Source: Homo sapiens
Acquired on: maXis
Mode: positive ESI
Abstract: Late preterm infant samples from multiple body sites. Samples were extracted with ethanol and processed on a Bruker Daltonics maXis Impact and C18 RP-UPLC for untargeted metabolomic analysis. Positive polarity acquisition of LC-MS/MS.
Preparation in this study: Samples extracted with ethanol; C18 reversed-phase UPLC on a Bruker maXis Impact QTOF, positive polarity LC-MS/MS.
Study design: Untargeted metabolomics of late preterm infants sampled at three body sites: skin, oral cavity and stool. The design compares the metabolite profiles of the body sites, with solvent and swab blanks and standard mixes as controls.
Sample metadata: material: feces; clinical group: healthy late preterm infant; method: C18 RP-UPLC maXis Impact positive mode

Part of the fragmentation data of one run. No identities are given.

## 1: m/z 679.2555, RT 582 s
365.1377 100
337.1064 53
366.1423 22
338.1092 11
367.1457 4

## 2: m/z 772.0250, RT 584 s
772.0251 100
115.0761 13
117.0908 11
447.2959 10
621.4214 10
389.2517 9
175.1345 8
563.3852 6
157.1199 6
87.0452 5
737.5023 5
445.2780 5
679.4633 5
505.3424 4
680.4727 4
770.5087 4
337.1035 4
387.2370 4
186.1237 3
371.2408 3
506.3355 3
184.0740 3
233.1777 3
561.3604 3
748.5298 3
156.0976 3
313.2010 2
503.3168 2
417.2449 2
564.3887 2
369.2279 2
331.2114 2
619.4099 2
448.2935 2
533.3470 2
768.5521 2

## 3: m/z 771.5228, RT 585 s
771.5208 100
505.3390 10
389.2544 10
87.0455 8
115.0762 8
447.2975 8
117.0916 7
337.1015 6
737.5114 5
99.0819 5
621.4210 5
157.1223 5
233.1749 4
184.0703 4
175.1317 4
563.3837 4
679.4655 4
387.2335 4
738.5068 3
157.1085 3
475.2968 3
445.2800 3
313.1982 3
564.3809 3
417.2518 3
503.3254 3
200.1236 3
677.4470 3
81.0338 3
506.3341 2
680.4715 2
331.2011 2
748.5222 2
448.3022 2
329.1858 2
215.1727 2

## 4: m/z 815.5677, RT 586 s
815.5674 100
389.2537 5
117.0927 5
505.3350 4
621.4271 4
563.3822 4
447.2946 4
737.5121 4
175.1343 4
186.1249 3
184.0736 3
157.1046 2
679.4701 2
795.5400 2
215.1476 2
157.1216 2
337.1094 2
622.4321 2
371.2424 2
313.1953 1
564.3718 1
680.4744 1
796.5588 1
115.0772 1
738.5101 1
302.2086 1
99.0817 1
390.2535 1
291.2179 1
331.2136 1
233.1764 1
448.3060 1
118.0947 1
438.2919 1
365.1429 1
429.2831 1

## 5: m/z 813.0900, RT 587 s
117.0923 100
505.3342 94
621.4224 94
447.2966 87
175.1345 83
563.3779 78
233.1754 69
389.2534 65
186.1262 64
679.4688 61
737.5115 51
184.0757 49
215.1463 41
157.1200 38
244.1667 36
506.3404 36
331.2166 32
99.0811 31
564.3790 30
448.3028 27
795.5526 27
337.1078 27
796.5514 23
680.4652 22
273.1873 21
313.1972 21
115.0736 21
390.2606 20
619.4128 17
291.2146 17
677.4526 16
101.0958 16
738.5089 16
622.4211 16
487.3228 15
159.1407 14

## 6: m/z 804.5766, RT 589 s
117.0910 100
447.2962 91
175.1338 68
505.3387 66
389.2536 64
679.4638 56
621.4244 56
563.3848 54
737.5090 45
233.1747 39
115.0760 36
157.1237 35
157.1026 31
313.2005 29
795.5527 29
186.1246 27
99.0816 26
802.8941 25
448.3006 24
564.3828 22
680.4704 22
331.2117 21
506.3432 20
738.5134 18
503.3193 18
622.4310 18
108.0866 18
390.2573 17
87.0457 15
291.2178 14
561.3668 14
371.2429 13
619.4064 13
244.1665 13
387.2357 12
215.1459 11

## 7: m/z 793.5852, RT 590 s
175.1340 100
117.0919 94
108.0868 90
233.1757 66
115.0757 63
157.1231 52
87.0452 45
99.0816 32
137.1079 29
176.1380 21
166.1285 20
291.2177 16
309.2301 16
101.0968 13
204.1550 13
97.0655 10
118.0953 10
367.2716 10
159.1379 10
425.3115 9
337.1048 9
251.1879 8
173.1171 8
79.0660 7
234.1799 7
186.1252 7
231.1581 7
438.2949 7
605.5546 6
541.4000 6
215.1653 6
158.1277 5
349.2596 5
483.3512 5
75.0496 4
447.3049 4

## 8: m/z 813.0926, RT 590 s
117.0917 100
621.4227 96
447.2932 93
505.3370 88
563.3812 83
679.4639 79
389.2529 77
175.1343 72
186.1246 63
737.5066 62
795.5496 55
233.1765 45
99.0819 41
157.1048 40
622.4241 37
448.2997 34
157.1192 33
331.2126 32
738.5036 30
313.2003 28
273.1895 26
680.4678 25
115.0758 24
506.3425 24
390.2564 23
564.3832 21
291.2179 20
302.2135 19
337.1043 19
445.2808 19
215.1458 19
197.1173 19
87.0460 18
503.3227 18
796.5536 17
371.2422 17

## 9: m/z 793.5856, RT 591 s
117.0912 100
108.0874 76
175.1338 64
115.0756 50
233.1763 47
157.1231 45
87.0451 42
99.0816 38
137.1084 30
367.2726 15
425.3154 15
291.2179 10
251.1880 10
101.0975 9
176.1366 9
166.1295 8
337.1088 7
159.1384 7
349.2608 7
204.1526 6
483.3567 6
231.1570 6
173.1186 5
79.0681 5
158.1268 4
195.1487 4
59.0537 4
234.1792 4
309.2294 4
133.0855 4
467.3152 4
680.4730 3
186.1245 3
215.1655 3
118.0953 3
621.4250 3

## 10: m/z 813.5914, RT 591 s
447.2956 100
563.3799 99
117.0925 91
621.4199 87
505.3399 83
389.2516 75
679.4637 67
737.5073 55
175.1335 52
186.1260 50
795.5519 43
233.1752 40
115.0759 40
622.4272 39
506.3395 39
157.1240 39
157.1055 39
738.5074 30
99.0823 28
448.2925 28
564.3795 27
371.2449 27
215.1466 26
331.2088 25
503.3284 25
390.2568 24
313.2005 21
206.1401 19
796.5547 18
680.4686 17
273.1937 17
619.4164 17
337.1076 16
244.1673 15
561.3588 15
291.2180 14

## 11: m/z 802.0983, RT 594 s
800.5435 100
117.0919 52
175.1332 42
447.2958 39
389.2534 38
563.3802 38
621.4199 34
505.3400 33
233.1740 30
115.0764 28
737.5066 27
679.4623 25
795.5422 24
157.1225 22
157.1064 16
387.2373 14
87.0464 13
99.0811 13
622.4227 12
445.2823 12
186.1253 12
313.2008 12
506.3367 11
561.3579 10
448.2988 10
680.4655 10
564.3875 9
371.2410 9
390.2563 9
215.1466 9
677.4470 9
173.1164 9
197.1152 8
331.2091 8
503.3199 7
619.4111 7

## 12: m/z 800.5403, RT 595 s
800.5424 100
175.1338 28
117.0913 28
563.3805 21
157.1224 19
621.4247 18
115.0757 18
447.2981 17
679.4670 17
505.3403 16
737.5109 11
157.1046 11
99.0810 11
389.2518 9
795.5512 9
87.0459 8
503.3235 8
622.4245 7
200.1215 7
331.2088 7
233.1765 7
445.2731 7
313.1963 7
186.1266 7
745.1815 6
448.3026 6
118.0952 6
619.4109 5
475.2887 5
564.3824 5
329.1948 5
506.3478 5
215.1444 5
487.3253 5
417.2478 4
371.2414 4

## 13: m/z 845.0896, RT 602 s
845.0905 100
843.5807 9
447.2991 5
505.3365 5
621.4197 5
679.4633 4
563.3806 4
389.2520 4
117.0914 3
175.1355 3
737.5051 3
186.1259 3
622.4280 3
157.1256 3
680.4648 2
506.3377 2
795.5510 2
157.1065 2
244.1669 1
564.3840 1
448.3019 1
331.2093 1
233.1744 1
99.0799 1
738.5146 1
101.0974 1
429.2791 1
215.1448 1
87.0448 1
115.0767 1
390.2547 1
313.1980 1
796.5503 1
445.2758 1
619.4086 1
503.3230 1

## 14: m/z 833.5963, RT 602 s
117.0913 100
175.1326 85
447.2935 84
505.3362 71
621.4202 71
679.4662 64
563.3787 63
389.2533 59
157.1228 51
737.5059 46
233.1762 43
115.0760 41
795.5493 34
157.1048 33
99.0814 30
564.3830 29
186.1263 27
331.2115 25
680.4673 25
448.2966 21
619.4049 20
738.5091 20
830.0615 20
445.2794 20
291.2200 19
87.0461 18
561.3668 17
622.4207 16
108.0880 16
506.3444 15
387.2376 15
371.2434 15
503.3219 13
677.4542 13
796.5559 13
177.1214 12

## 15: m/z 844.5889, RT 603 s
844.5890 100
505.3386 5
679.4599 5
621.4198 4
447.2923 4
563.3787 4
117.0921 4
175.1338 4
737.5106 4
186.1249 3
389.2518 3
157.1035 3
157.1223 2
795.5504 2
99.0803 2
233.1772 2
564.3851 2
331.2091 2
622.4227 2
448.2985 2
506.3417 1
115.0790 1
738.5058 1
796.5502 1
206.1404 1
445.2804 1
244.1674 1
215.1480 1
371.2412 1
620.4185 1
561.3727 1
87.0470 1
680.4709 1
273.1919 1
390.2597 1
843.0779 1

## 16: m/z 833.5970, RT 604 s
117.0915 100
175.1334 78
563.3808 72
621.4215 72
389.2562 69
447.2946 67
505.3389 64
115.0767 63
679.4635 61
737.5078 55
99.0816 54
830.0654 47
795.5498 45
233.1746 44
186.1245 42
157.1235 41
622.4249 31
830.5700 29
561.3607 28
564.3832 27
506.3413 26
331.2103 26
680.4678 25
157.1043 23
313.1986 23
738.5067 22
87.0453 22
829.5605 21
445.2822 19
619.4039 18
108.0854 18
81.0319 16
371.2424 16
448.2999 15
796.5482 14
503.3222 14

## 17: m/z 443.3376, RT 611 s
443.3351 100
315.0969 7
389.1727 6
441.3232 4
211.9967 4
333.1103 4

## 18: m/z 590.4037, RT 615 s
590.4044 100
174.0743 9
203.0934 8
447.2952 5
505.3390 5
249.0634 5
204.0899 4
232.1156 4
365.1492 4
209.0347 4
563.3832 3
247.0498 3
261.1371 3
117.0908 3
307.1042 3
409.2812 3
389.2501 3
438.2921 2
175.0715 2
539.2734 2
233.1171 2
154.0552 2
481.2391 2
99.0811 2
309.1048 2
155.0794 2
305.0889 2
409.7701 2
380.2484 2
423.1927 2
506.3360 2
175.1321 2
115.0770 2
541.2690 2

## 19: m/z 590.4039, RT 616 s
590.4047 100
174.0722 8
447.2960 7
563.3763 6
249.0614 5
232.1143 5
175.0712 4
365.1479 4
203.0938 4
307.1062 3
389.2516 3
505.3400 3
251.0568 3
305.0890 3
155.0832 3
204.0907 3
233.1116 3
423.1889 3
539.2768 3
481.2335 2
117.0881 2
247.0527 2
207.0173 2
347.1378 2
380.2421 2
209.0336 2
371.2400 2
496.3314 2
261.1373 2
541.2710 2
183.0779 2
250.0687 2
290.1573 2
409.7684 2

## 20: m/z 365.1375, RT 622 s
365.1376 100
243.0974 5

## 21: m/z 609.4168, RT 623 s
609.4177 100
505.3392 8
174.0746 6
563.3853 5
232.1155 4
233.1146 4
447.2957 4

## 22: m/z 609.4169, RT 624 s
609.4164 100
203.0945 10
174.0724 9
389.2549 6
481.2323 5
505.3402 4
249.0641 4
365.1430 4
447.2893 4
117.0887 3
204.0945 3
496.8369 3
313.1993 3
563.3762 3
438.2953 3
409.7673 3
290.1566 3
525.8526 3
379.2473 3
134.0469 3
232.1079 3
233.1727 2
234.1088 2
466.3071 2
387.2416 2
380.2434 2

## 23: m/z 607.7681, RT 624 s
203.0930 100
232.1131 78
447.2971 74
467.3157 69
389.2508 68
174.0714 66
313.2009 54
563.3815 53
331.2119 50
261.1372 50
438.2876 43
117.0931 42
539.2658 42
175.0681 41
175.1344 41
247.0500 38
249.0619 38
467.8247 36
233.1116 36
409.2662 35
605.4043 32
468.3077 31
155.0798 31
290.1568 31
505.3276 30

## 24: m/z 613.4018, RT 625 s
610.0867 100
610.4207 62
609.7516 54
610.7530 17
563.3796 11
174.0759 8
365.1432 7
505.3377 7
261.1351 7
247.0451 7
249.0619 6
609.4193 6
203.0951 6
305.0890 6
175.0692 6
481.2300 6
423.1972 6
307.0945 5
232.1123 5
210.0392 5
233.1062 5
597.3049 5
117.0926 5
447.2845 5
209.0286 4
611.0903 4
204.0909 4
337.1036 4
610.0067 4

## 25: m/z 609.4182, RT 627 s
609.4177 100
174.0742 7
563.3821 6
447.2944 5
389.2522 5
505.3360 5
117.0909 5
232.1159 4
249.0658 4
203.0950 3
597.3151 3
331.2106 3
438.2936 2
496.3310 2
261.1357 2
351.2276 2
157.1253 2
183.0757 2
409.2686 2
307.1062 2
155.0794 2
262.1280 2
233.1115 2
175.1332 2
365.1452 2
423.1862 2
209.0332 2
429.2808 2
157.1026 2
371.2348 2
539.2780 2
204.0871 2

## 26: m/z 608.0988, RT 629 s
203.0931 100
505.3348 75
447.2938 73
232.1140 72
389.2516 70
174.0728 65
249.0629 62
563.3765 54
155.0802 48
261.1377 39
467.3105 35
204.0935 34
438.2846 32
175.0740 32
496.3301 29
117.0917 28
597.3097 25
157.1029 25
307.1053 24
380.2475 22
331.2091 22
371.2455 22
115.0776 21
186.1236 21
233.1784 20
351.2231 20
99.0829 19
262.1330 19
251.0594 18
387.2373 18
183.0770 18
247.0526 17

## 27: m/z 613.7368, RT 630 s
610.4193 100
610.0833 38
610.7524 34
174.0723 18
307.1054 17
505.3422 17
249.0628 15
563.3748 15
209.0306 15
447.2933 14
232.1166 13
203.0940 13
539.2752 12
261.1358 12
204.0906 12
609.7486 11
365.1497 10
564.3815 10
611.0939 10
423.1900 9
207.0177 9
247.0457 8
175.0697 8
481.2307 8
211.0288 7
117.0904 7
424.1954 7
305.0937 6
367.1515 6
157.1240 6
251.0623 6
313.1949 6
233.1100 5
506.3441 5
99.0823 5
183.0774 5

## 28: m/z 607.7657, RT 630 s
203.0945 100
232.1161 82
174.0714 79
447.2941 73
563.3809 67
505.3391 58
467.3076 51
389.2489 50
175.1351 46
117.0908 46
496.3376 44
307.1059 44
313.2007 42
204.0885 41
261.1353 40
155.0797 38
249.0621 37
438.2914 35
157.1063 35
409.2635 34
331.2091 32
290.1544 31
371.2418 30
175.0709 29
380.2522 25
539.2735 25
161.0838 24
554.3791 24
496.8371 24
157.1228 23
525.3570 22
233.1112 21
233.1727 19

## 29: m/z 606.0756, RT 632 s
447.2984 100
467.3035 87
438.2925 80
174.0739 77
505.3410 73
563.3800 69
448.2969 61
232.1134 60
389.2484 60
331.2084 58
409.7683 56
203.0949 53
233.1124 52
117.0923 48
155.0793 46
467.8192 44
313.1993 43
438.8023 42
409.2728 42
351.2251 39
175.1355 37
261.1353 36
367.1431 36
175.0725 35
204.0918 34
390.2549 32
365.1409 30
81.0730 29
496.3295 28
503.3200 28
380.2489 27
564.3875 25
545.3611 25
233.1785 25

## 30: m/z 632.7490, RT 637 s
629.4344 100
629.7687 77
629.1000 67
630.1082 18
203.0940 10
174.0715 10
630.4426 8
249.0595 7
367.1529 7
563.3880 6
251.0555 6
209.0299 6
365.1488 5
505.3381 5
629.3149 5
597.3190 5
621.4211 5
233.1125 5
539.2741 5
423.1896 4
247.0454 4
564.3784 4
207.0176 4
599.3151 4
204.0919 4
290.1585 4
347.1389 4
